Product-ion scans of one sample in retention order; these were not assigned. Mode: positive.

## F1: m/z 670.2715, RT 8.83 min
158.9621:343 175.9568:355 197.9734:361 283.2653:337 311.2926:999 316.1190:509 334.1232:562 379.2730:331 429.2568:461 446.2503:863 454.2792:325 558.3818:999 559.3892:615 668.6107:355

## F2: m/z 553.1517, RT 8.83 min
107.9650:199 181.0507:291 298.3515:341 299.3480:234 369.2106:272 441.2143:375 497.2776:999 498.2773:325 499.2805:302 550.6248:731 551.3558:295 551.4165:256 551.6304:429 553.1446:203

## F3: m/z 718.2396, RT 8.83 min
131.9821:487 226.9528:966 254.1023:562 282.0949:627 506.3449:495 607.3408:710 608.3658:512 636.5005:627 658.4587:999 659.4532:826 660.4825:619 661.0397:545 715.5206:537 716.5051:520

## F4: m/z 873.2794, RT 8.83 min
287.1102:590 305.1090:623 321.1826:762 326.1730:688 362.9371:741 406.2281:623 433.2898:666 469.3208:816 536.3601:784 591.3148:580 716.8250:698 807.5328:601 814.5494:999 870.6038:795

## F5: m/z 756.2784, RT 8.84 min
489.1855:39 535.3258:68 632.4312:45 647.4532:87 656.3173:53 695.3504:180 696.3499:220 697.3616:80 698.3558:37 710.3874:42 711.3778:999 712.3827:976 713.3862:300 714.3832:104

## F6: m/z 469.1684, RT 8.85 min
116.0523:307 127.0692:321 130.1568:285 132.1008:342 135.1353:321 171.0068:307 172.1139:999 204.0795:335 218.0667:285 286.0351:300 329.1695:535 330.1747:300 354.2235:285 391.2023:271

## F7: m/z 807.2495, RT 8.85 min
203.1044:561 219.0993:530 226.9523:999 243.9389:351 245.0820:500 247.0961:506 265.1007:376 293.1024:734 311.1066:419 367.1695:425 390.1637:370 746.5127:382 748.5003:413 805.5096:771

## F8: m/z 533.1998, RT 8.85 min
107.0857:545 135.1168:494 137.1347:404 144.9313:434 167.0634:444 189.0204:666 194.9409:505 209.1171:444 243.2141:454 263.1744:484 283.1891:505 397.2007:424 421.2484:878 531.3829:999

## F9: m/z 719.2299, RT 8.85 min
158.9565:519 226.9496:453 243.9298:599 265.0731:772 265.0958:473 344.2078:433 354.2535:413 372.2028:480 412.1014:460 434.2231:446 551.2817:506 607.3504:460 658.4636:952 659.4498:999

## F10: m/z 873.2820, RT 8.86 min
226.9520:706 243.9438:879 266.1792:693 278.1299:799 321.1767:680 323.1147:959 327.9003:693 372.1848:866 396.2176:680 641.4150:693 763.5289:680 791.5607:999 801.5602:719 813.5654:972

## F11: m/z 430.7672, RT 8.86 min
105.0707:350 158.9574:447 178.8241:315 201.0091:394 202.8984:307 226.9489:315 229.7971:386 308.7767:333 311.2883:999 311.3490:350 312.2939:307 395.1685:368 428.3522:333 429.1792:394

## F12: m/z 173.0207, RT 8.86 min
117.0684:386 119.0796:564 131.0695:485 132.0901:425 143.0755:999 144.0724:356 145.0727:287 148.1162:495 155.0701:277 156.0804:475 157.0883:455 159.0932:752 160.1047:851 171.1031:465

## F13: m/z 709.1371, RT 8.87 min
122.1019:666 282.9431:580 286.1459:642 289.0926:629 329.2311:592 372.1547:703 436.2957:678 437.1858:580 473.9836:605 519.3103:666 631.4124:629 695.3656:999 706.4937:728 707.4681:814

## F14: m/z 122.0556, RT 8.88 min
106.0631:999 107.0723:173 107.0980:147 108.0744:207

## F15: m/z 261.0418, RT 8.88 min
135.1097:189 145.1085:400 188.8342:555 198.1914:422 213.1016:377 230.0987:311 233.1042:999 235.1528:144 244.1055:422 246.1042:344 246.1232:344 259.1281:488

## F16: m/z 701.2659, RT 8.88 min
132.0504:483 158.9617:630 219.1552:442 226.9474:999 262.1935:450 289.0920:713 308.1961:426 371.1609:630 404.1471:442 478.2438:491 589.3808:458 590.3895:491 698.4893:434 699.5153:778

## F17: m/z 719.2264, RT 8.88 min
125.0201:486 132.0824:504 136.1086:442 149.9090:460 203.0730:486 221.0737:548 226.9517:928 267.0892:734 371.1456:548 443.2657:495 551.2815:999 607.3476:680 663.4023:477 717.5350:477

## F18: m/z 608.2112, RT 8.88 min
234.1559:392 239.0920:364 274.0619:385 317.0489:435 318.0675:364 321.1417:400 335.0635:664 367.1649:357 470.3293:485 493.2803:371 565.2717:428 605.3734:392 605.4262:763 606.4435:999

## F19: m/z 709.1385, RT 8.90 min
122.0976:999 158.9632:330 255.2411:150 274.1021:255 281.1288:153 346.1273:158 383.2057:164 422.2195:164 482.2838:153 693.3599:222 705.4533:180 706.5012:180 707.4528:286 707.4943:366

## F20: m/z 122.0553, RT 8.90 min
106.0648:999 106.0975:147 107.0732:925 108.0788:235

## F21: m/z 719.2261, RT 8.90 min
131.1694:592 137.1189:469 149.0674:513 158.9670:734 165.0938:469 226.9476:725 267.0770:999 267.0990:610 315.0160:486 337.3635:477 340.1365:513 506.2957:486 607.3484:610 609.3541:557

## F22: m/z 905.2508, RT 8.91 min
226.9502:742 251.1184:317 303.1206:656 309.1340:429 324.1669:283 331.1210:387 342.1738:570 349.1250:544 362.9207:395 782.5488:276 845.5348:283 846.5356:324 902.5900:957 903.6044:999

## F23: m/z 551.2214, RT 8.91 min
108.0829:645 181.0479:489 183.0191:593 193.1114:458 200.8539:416 298.3466:874 300.3510:593 322.1061:531 346.9128:447 369.2165:999 375.2527:427 520.8365:500 521.2954:416 548.3852:427

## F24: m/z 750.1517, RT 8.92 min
387.2071:31 653.3193:49 693.3499:208 694.3504:99 695.3487:101 696.3516:36 709.3819:999 710.3845:472 711.3811:496 712.3823:187 713.3843:33

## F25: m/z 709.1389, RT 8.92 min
107.0715:252 122.0977:999 130.9872:226 226.9524:239 438.2935:269 439.1520:334 533.3155:239 550.4804:287 653.3224:348 696.3342:221 705.4814:256 706.4858:321 707.4487:465 707.5250:469

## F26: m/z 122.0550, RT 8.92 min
106.0665:999 107.0746:673 120.0897:297

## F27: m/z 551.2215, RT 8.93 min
174.1079:807 256.2567:561 297.3407:684 298.3495:999 311.1706:725 312.1755:547 313.1794:616 365.8744:725 369.1929:616 369.2245:602 510.5909:575 548.3392:725 548.8146:561 549.3369:712

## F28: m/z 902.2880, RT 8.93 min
158.9611:638 267.0978:638 285.1137:999 303.1177:745 349.1276:925 350.1340:485 359.1841:666 670.4260:508 725.4949:479 730.4362:491 842.5680:779 843.5960:767 845.5558:519 900.5902:677

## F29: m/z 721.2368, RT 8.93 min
158.9619:194 161.0656:168 193.0879:258 221.0798:292 223.0921:207 226.9467:230 239.0964:276 247.0684:256 267.0900:465 437.2112:170 551.3057:207 661.4629:191 685.4392:240 719.4651:999

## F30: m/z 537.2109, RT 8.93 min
129.9869:441 134.0988:284 155.8099:186 290.8117:220 293.2197:191 299.3483:201 329.1708:211 370.2099:284 399.1674:215 401.2099:240 423.2592:201 447.2148:196 533.3477:255 535.3889:999

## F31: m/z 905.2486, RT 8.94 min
226.9518:480 257.1155:390 285.1114:429 303.1195:662 304.1234:362 313.1141:365 342.1690:452 349.1298:559 350.1376:365 367.1324:368 370.1560:401 842.5773:452 902.5926:999 903.6028:873

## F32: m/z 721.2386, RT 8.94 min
136.1123:364 221.0798:547 249.0732:308 267.0882:782 285.0920:411 286.0993:320 549.3465:336 607.3459:408 661.4387:437 662.4507:232 663.4035:242 685.4315:270 717.4858:223 719.4741:999

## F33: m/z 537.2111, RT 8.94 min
107.9650:582 129.9890:569 136.0741:696 145.0094:531 186.0878:544 200.0876:569 204.1337:632 261.1349:607 369.2003:531 369.2257:557 391.2184:620 423.2802:594 470.3216:949 535.3961:999

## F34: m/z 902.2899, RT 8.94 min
225.0820:494 226.9534:537 267.1047:515 275.1302:537 314.1709:510 315.1731:585 331.1138:687 342.1729:569 349.1292:999 733.3848:489 842.5886:537 845.5342:698 899.6073:704 900.5672:951

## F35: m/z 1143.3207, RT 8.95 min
118.0503:376 163.1102:392 219.1765:597 220.1881:410 226.9521:999 378.2039:546 452.2156:452 532.8920:521 600.8509:708 625.4166:589 865.5176:478 865.9945:418 866.5184:384 1137.8010:384

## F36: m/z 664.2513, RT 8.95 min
234.1513:321 261.1349:267 308.1024:260 311.2935:426 324.1473:283 334.2178:263 438.2330:314 492.3160:321 550.3687:585 552.3422:368 553.3516:484 661.4431:372 661.4868:306 662.4826:999

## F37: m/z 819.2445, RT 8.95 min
158.9646:298 209.2641:293 233.1159:281 237.1097:336 259.0947:574 260.0982:425 261.1158:310 283.1176:404 305.1008:634 323.1129:574 361.1602:323 759.4979:451 816.5663:999 817.5618:446

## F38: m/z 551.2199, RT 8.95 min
105.0729:350 169.9053:577 207.0588:422 264.1474:422 298.3438:999 327.1334:443 369.2015:371 391.2578:402 413.2297:453 483.2850:422 511.5216:360 537.2702:412 549.3268:381 549.6395:360

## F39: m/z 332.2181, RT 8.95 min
109.0971:490 110.9571:235 153.9125:392 211.1368:372 213.1137:294 240.2635:999 241.1361:470 241.2721:284 242.0116:274 274.0789:411 285.1306:588 298.2092:98 301.1585:431 316.1897:382

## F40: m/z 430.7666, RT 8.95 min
106.0647:422 126.8674:284 158.9580:301 185.8924:241 187.0120:138 226.9437:258 293.1170:310 311.2914:999 312.2908:344 340.2134:267 344.2007:267 346.1865:431 428.2318:284 428.2936:327

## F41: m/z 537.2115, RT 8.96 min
132.9860:682 257.9840:713 281.9882:745 315.9965:682 336.1487:697 364.2556:666 369.1971:999 370.2283:666 430.2872:935 459.8039:792 470.3581:745 471.3773:745 534.4023:682 535.4012:745

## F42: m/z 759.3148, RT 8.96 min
158.9645:407 173.0816:294 324.1144:386 417.3239:272 423.1957:447 518.3208:294 535.3257:600 537.3303:298 646.4298:350 647.4489:999 648.4427:377 714.3962:486 715.3948:280 757.5477:530

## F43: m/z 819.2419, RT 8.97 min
231.1002:348 259.0982:760 277.1118:456 287.0981:568 305.1049:909 323.1125:999 532.3385:250 647.3659:427 704.4515:264 759.5085:391 760.5074:261 761.5279:268 816.5508:655 817.5688:601

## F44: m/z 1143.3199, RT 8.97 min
110.8675:631 298.1659:644 351.8433:605 362.9311:592 388.9677:605 430.9059:920 453.1153:618 521.1293:671 550.1085:579 581.2769:579 620.5213:671 709.8061:762 865.5356:999 884.8181:579

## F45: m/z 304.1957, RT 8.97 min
175.2263:163 179.9099:286 197.0260:236 212.2375:999 213.2440:421 220.1034:225 258.1023:180 261.1328:185 275.1520:140 300.1487:185 302.1692:140

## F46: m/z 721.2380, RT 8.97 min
147.0836:196 151.0736:186 158.9605:362 182.0802:255 221.0813:816 226.9485:430 249.0686:455 265.0727:269 267.0836:710 269.0947:193 607.3430:368 658.4692:245 661.4493:293 719.4727:999

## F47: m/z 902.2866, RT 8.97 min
226.9528:379 275.1240:441 285.1103:407 342.1681:463 349.1252:435 360.1850:564 370.1719:485 406.1890:391 435.2706:379 604.7285:385 782.5735:485 842.5780:541 899.6088:469 900.5853:999

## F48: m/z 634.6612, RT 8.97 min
158.9646:999 226.9533:685 243.1324:258 269.1535:263 284.8429:263 299.0566:247 310.2910:247 311.2874:371 323.3660:258 413.1668:252 443.3272:309 474.3087:350 521.3184:293 632.4510:433

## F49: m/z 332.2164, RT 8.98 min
111.0016:221 119.0867:432 159.1195:509 189.0789:442 199.0482:240 204.1744:327 213.1553:211 240.2712:999 241.2794:394 247.1264:355 288.1747:375 301.1736:365 302.1553:365 305.1101:365

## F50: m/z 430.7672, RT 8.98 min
121.0955:521 158.9605:608 158.9814:413 172.1156:369 226.9529:999 309.2768:565 311.1996:532 311.2943:782 312.2961:402 345.1925:358 358.0150:456 372.1609:358 372.1878:565 391.2791:478

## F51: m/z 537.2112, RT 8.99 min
145.1742:193 158.9638:178 201.0101:213 243.2309:174 303.7176:158 338.1292:182 369.2123:628 405.9129:193 456.3067:213 469.3295:237 470.3321:162 471.1310:178 503.7794:193 535.3954:999

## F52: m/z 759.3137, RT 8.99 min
217.0550:223 226.9538:339 332.9270:203 423.2019:192 516.3996:251 535.3237:852 575.4183:209 647.4566:999 648.4556:265 713.3723:213 713.4162:196 714.3908:272 756.5447:279 757.5501:349

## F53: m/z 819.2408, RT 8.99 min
203.1093:364 231.1069:473 259.0960:785 261.1255:438 283.1169:386 287.0943:434 305.1062:750 323.1108:999 647.3713:394 649.3951:478 756.5255:526 759.5013:539 816.5495:649 817.5697:403

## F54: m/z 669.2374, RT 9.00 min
152.9985:232 173.8721:232 189.1418:241 201.0637:223 205.0711:219 226.2819:236 226.9509:326 280.1563:201 283.2608:553 284.2702:299 311.2976:999 312.3011:303 403.3466:205 537.3937:379

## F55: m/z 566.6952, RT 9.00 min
124.0281:236 133.0755:232 158.9623:638 226.9539:999 244.1225:285 280.9897:210 371.1576:201 371.1977:205 533.8411:214 563.3699:553 563.8660:214 564.3664:504 564.3757:312 564.8400:201

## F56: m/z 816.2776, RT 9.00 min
213.0971:423 231.1048:495 259.0988:714 263.0878:438 287.0861:485 295.1070:585 305.1061:409 323.1137:999 644.4193:471 703.4554:490 759.4941:652 760.4985:485 813.5661:504 814.5504:718

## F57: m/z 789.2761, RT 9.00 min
126.9442:357 211.0914:368 226.9515:514 233.0840:480 235.1066:340 279.0885:999 305.1464:441 379.9143:385 537.3914:374 709.3866:569 727.5167:586 786.5685:524 787.0672:435 787.5396:804

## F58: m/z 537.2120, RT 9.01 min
129.9871:902 171.0591:451 177.1329:578 226.9462:529 246.7720:451 369.2078:999 370.2054:725 373.2238:451 452.6900:529 469.3361:470 471.3323:539 524.7183:441 525.3476:470 535.3964:529

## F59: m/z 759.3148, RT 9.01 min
129.9913:625 226.9493:522 410.1971:355 423.1988:593 431.2438:380 535.3161:754 585.3767:535 647.4515:993 648.4445:999 714.3854:974 756.4489:342 756.5205:393 757.4588:484 757.5559:606

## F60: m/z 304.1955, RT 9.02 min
159.1189:118 212.2380:999 213.2370:300 213.2620:213 263.1490:122 273.1310:84 274.1582:155 277.1420:64

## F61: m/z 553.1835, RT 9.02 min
226.9492:535 265.9588:328 298.3436:507 299.3524:478 312.2984:457 312.8755:293 369.2089:321 400.0862:328 431.1240:385 454.2709:321 550.3445:300 550.6267:970 551.3701:628 551.6241:999

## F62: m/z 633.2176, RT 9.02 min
158.9655:363 226.9506:999 254.1073:201 263.1651:170 266.2802:189 326.3098:181 465.2553:177 468.2652:174 521.3101:787 523.3267:266 563.3793:204 563.8829:181 598.3901:216 598.9208:197

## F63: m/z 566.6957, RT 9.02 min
158.9648:999 197.0811:239 226.9493:877 310.1180:257 421.7044:251 453.3170:257 470.3088:221 490.3196:245 533.2737:368 563.3713:233 563.4207:239 564.3614:496 564.3924:288 565.1360:245

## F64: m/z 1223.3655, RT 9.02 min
240.9585:76 242.9574:54 409.1469:187 410.1518:51 411.1417:133 577.3336:999 578.3376:285 579.3315:561 580.3340:191 581.3371:57 709.3765:267 710.3831:141 711.3797:139 712.3901:108

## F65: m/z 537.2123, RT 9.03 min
112.0522:216 129.9919:227 162.9401:201 265.1967:216 295.3466:198 336.3737:190 369.2023:999 370.2057:250 371.9638:201 403.6971:194 466.9054:198 475.6632:186 510.7885:194 519.7835:183

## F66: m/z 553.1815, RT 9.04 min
129.9891:170 198.9689:189 201.1082:213 216.9428:175 298.3493:421 299.3516:180 313.1749:213 314.1971:294 365.2425:241 522.3276:204 523.3561:161 550.6299:999 551.3116:170 551.6299:530

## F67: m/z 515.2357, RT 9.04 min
105.0036:278 116.0200:235 117.0126:208 133.0291:208 143.0151:999 144.0171:460 158.9651:208 172.1229:256 173.1218:246 174.9360:208 226.9485:406 373.6546:219 429.3572:208 512.3416:230

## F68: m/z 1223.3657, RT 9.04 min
240.9581:100 242.9560:37 409.1445:146 411.1477:140 412.1483:34 577.3334:999 578.3351:346 579.3318:405 580.3364:162 581.3389:32 709.3821:276 710.3828:83 711.3783:113 712.3799:49

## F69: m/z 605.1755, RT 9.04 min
239.1008:46 369.2112:82 391.3210:50 495.7247:51 512.4813:50 537.0098:47 537.3936:999 537.6121:70 538.2398:47 538.3969:409 539.3973:201 540.4019:139 573.3701:53 602.4771:78

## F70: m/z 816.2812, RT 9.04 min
241.0892:509 250.1130:450 259.0950:628 270.1464:466 277.1084:498 287.0909:928 293.1735:999 305.1003:912 323.1100:707 362.1595:928 756.5417:719 759.4915:924 760.5078:450 814.5641:944

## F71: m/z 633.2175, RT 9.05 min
158.9636:417 190.0839:204 205.1189:213 207.1047:218 226.9534:386 247.8832:218 263.1813:209 362.9222:218 379.2112:209 409.1814:368 521.3056:999 522.3249:306 577.3850:297 631.0891:244

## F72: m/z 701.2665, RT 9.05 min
135.8259:296 158.9584:352 226.9508:999 294.9406:304 330.2151:244 375.1754:249 375.1843:313 376.1849:364 387.3037:262 459.3224:446 460.3147:476 487.3079:484 589.3784:300 633.4347:249

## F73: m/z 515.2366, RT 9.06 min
100.9483:75 104.9998:107 106.0012:91 115.0252:81 133.0383:115 142.1486:79 142.9925:77 143.0172:999 144.0225:73 145.0106:180 166.1209:105 333.2127:95 354.2090:81 401.1139:97

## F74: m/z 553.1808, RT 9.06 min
133.0612:283 251.1716:289 274.7121:256 296.3358:427 298.3442:394 299.3477:348 304.7714:263 313.1770:486 326.3852:256 425.2184:263 550.6294:999 551.3573:519 551.4244:335 551.6183:579

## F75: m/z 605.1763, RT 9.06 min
129.9890:37 135.1031:41 251.2505:34 257.1175:33 271.9842:37 447.4502:38 535.6110:35 536.3621:33 537.3941:999 538.3972:328 539.3953:127 540.4490:33 569.3785:31 603.4240:54

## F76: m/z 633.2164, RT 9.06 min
122.0980:370 158.9646:999 207.0977:354 226.9493:968 292.1639:354 328.3622:425 351.2523:401 409.1803:354 521.3107:716 522.3140:621 523.3238:574 577.3867:441 598.9014:362 631.5740:425

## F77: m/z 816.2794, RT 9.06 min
213.0867:279 259.0943:999 277.1076:463 287.0903:413 293.1714:455 305.1034:636 316.1578:262 323.1125:751 324.1229:307 587.3448:343 644.4187:338 699.4755:274 759.4962:491 813.5676:408

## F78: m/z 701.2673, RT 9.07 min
158.9624:496 226.9493:999 227.9547:515 302.1677:577 312.2919:453 376.1866:596 432.2524:453 459.3173:565 460.3013:410 460.3409:472 487.2937:571 488.2982:441 589.3765:453 633.4349:521

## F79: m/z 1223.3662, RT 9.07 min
240.9583:58 242.9525:64 409.1439:210 410.1514:31 411.1447:112 577.3334:999 578.3371:302 579.3297:388 580.3356:74 581.3428:38 709.3771:268 710.3784:124 711.3832:140 712.3826:84

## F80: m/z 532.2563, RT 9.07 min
116.0264:404 118.0482:404 133.0337:547 140.1438:547 142.1750:535 143.0162:999 161.0264:488 163.0239:416 254.2313:452 333.6888:452 369.2101:476 529.3788:571 529.4658:404 530.3729:464

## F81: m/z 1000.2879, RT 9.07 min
165.0555:345 334.1917:351 336.1933:351 352.2005:351 353.1995:345 398.1960:648 399.1909:357 519.2935:398 537.3950:999 768.4919:357 828.4728:535 940.6207:351 941.6118:452 942.6324:493

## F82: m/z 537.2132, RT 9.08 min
369.2084:999 370.2132:318

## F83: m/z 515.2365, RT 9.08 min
97.8884:111 104.9996:142 111.1166:91 115.0221:466 133.0298:164 135.0291:87 143.0162:999 144.0268:109 144.8836:83 145.0184:105 161.0263:128 248.1214:85 429.3159:144 483.3159:130

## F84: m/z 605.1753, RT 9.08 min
537.3933:999 538.2754:36 538.3965:325 539.3998:113

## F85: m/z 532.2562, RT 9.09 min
97.0748:243 105.0055:361 115.0215:621 117.0176:435 133.0314:333 143.0164:999 160.8433:288 161.0246:254 199.1233:248 226.9672:260 331.1777:260 359.1103:243 442.4250:271 530.3799:327

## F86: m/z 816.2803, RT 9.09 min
207.1391:363 259.0953:585 277.1085:375 287.0908:454 298.1516:332 305.1003:999 305.1737:371 323.1136:976 379.1735:513 537.3928:427 587.3515:359 759.4942:604 813.5598:407 814.5456:363

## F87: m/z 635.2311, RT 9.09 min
121.0775:154 158.9635:275 193.1198:144 210.1836:154 226.9508:724 227.0002:163 411.2098:141 422.0805:182 450.2627:157 521.3103:493 522.5959:167 523.3216:291 633.4317:999 635.2306:163

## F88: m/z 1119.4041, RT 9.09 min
172.1169:46 226.9513:35 471.1028:62 472.0996:44 473.0969:41 474.1017:36 537.3934:999 538.3975:399 539.3953:111 540.3939:44

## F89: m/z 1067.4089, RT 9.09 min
149.0140:87 313.1798:402 314.1775:101 501.3015:82 537.3910:505 538.3932:119 539.3925:88 551.4100:258 552.4112:144 553.3732:999 554.3759:471 555.3594:180 555.3737:231 903.8129:87

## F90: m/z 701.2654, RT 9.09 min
158.9622:487 177.1462:212 186.1992:212 191.0345:225 226.9502:999 292.1843:204 360.8852:221 377.2062:212 378.1925:279 459.3213:275 477.2602:216 589.3881:350 632.4747:200 633.4294:262

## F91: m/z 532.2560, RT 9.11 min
104.9998:202 115.0202:131 133.0329:151 140.1488:140 143.0166:999 144.0204:145 145.0109:239 161.0330:117 193.1976:108 211.9942:145 330.2012:154 431.3977:117 463.1851:97 530.3969:100

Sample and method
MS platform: maXis
Study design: A library of natural product phytochemical standards was analysed by LC-MS/MS to build spectral library entries. Each well holds a pooled mixture of compounds from one library plate row, with no biological comparison.
Material: 2-(2-Methoxy-phenyl)-5-oxo-tetrahydro-furan-3-carboyl-lupinine
Method: Bruker maXis qTOF, C18, positive ESI, data-dependent MS/MS
Run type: standard
Extract: methanol
Dataset: Pretwick Phytochemical Library (NIH)
Repository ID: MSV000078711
